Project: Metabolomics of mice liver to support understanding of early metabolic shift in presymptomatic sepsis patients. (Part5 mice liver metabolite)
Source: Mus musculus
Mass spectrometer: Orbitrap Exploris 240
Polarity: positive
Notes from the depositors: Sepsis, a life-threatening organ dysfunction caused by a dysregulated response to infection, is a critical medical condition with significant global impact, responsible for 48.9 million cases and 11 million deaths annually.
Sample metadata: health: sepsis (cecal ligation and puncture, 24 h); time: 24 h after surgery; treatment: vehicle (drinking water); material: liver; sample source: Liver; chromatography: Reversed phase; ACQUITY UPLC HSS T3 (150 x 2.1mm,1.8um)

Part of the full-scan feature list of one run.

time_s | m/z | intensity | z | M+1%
17 | 132.958 | 1.6e6 | 1 | 2
18 | 117.959 | 2.0e6 | 1 | 2
32 | 117.959 | 1.5e6 | - | -
53 | 117.959 | 1.5e6 | - | -
55 | 203.223 | 3.4e7 | 1 | 11
55 | 129.139 | 3.8e6 | 1 | 7
58 | 146.165 | 2.0e7 | 1 | 8
58 | 72.081 | 1.4e6 | - | -
60 | 84.960 | 1.6e6 | - | -
61 | 119.019 | 1.5e6 | 1 | 2
65 | 207.051 | 2.7e6 | - | -
65 | 212.852 | 5.4e6 | - | -
65 | 196.878 | 4.4e6 | - | -
65 | 223.025 | 4.0e6 | 1 | 6
65 | 274.873 | 3.8e6 | 1 | 4
65 | 206.886 | 3.3e6 | - | -
65 | 174.896 | 2.1e6 | - | -
65 | 190.912 | 2.0e6 | - | -
65 | 258.899 | 1.8e6 | - | -
65 | 124.923 | 1.7e6 | - | -
65 | 180.904 | 1.6e6 | - | -
67 | 110.071 | 7.8e6 | - | -
67 | 106.050 | 4.1e6 | - | -
67 | 218.150 | 2.2e6 | 1 | 7
67 | 76.039 | 1.5e6 | - | -
68 | 156.077 | 3.1e7 | 1 | 7
68 | 251.037 | 5.9e6 | - | -
68 | 128.018 | 2.6e6 | - | -
68 | 134.045 | 2.2e6 | - | -
68 | 163.978 | 1.7e6 | - | -
68 | 148.004 | 1.4e6 | - | -
69 | 184.073 | 2.5e8 | 1 | 5
69 | 113.000 | 7.0e6 | - | -
69 | 222.029 | 2.5e6 | 1 | 5
69 | 108.011 | 1.6e6 | - | -
69 | 367.140 | 3.1e6 | - | -
69 | 86.096 | 1.5e6 | - | -
70 | 90.055 | 1.5e7 | 1 | 4
70 | 272.089 | 2.5e6 | - | -
70 | 110.027 | 2.1e6 | - | -
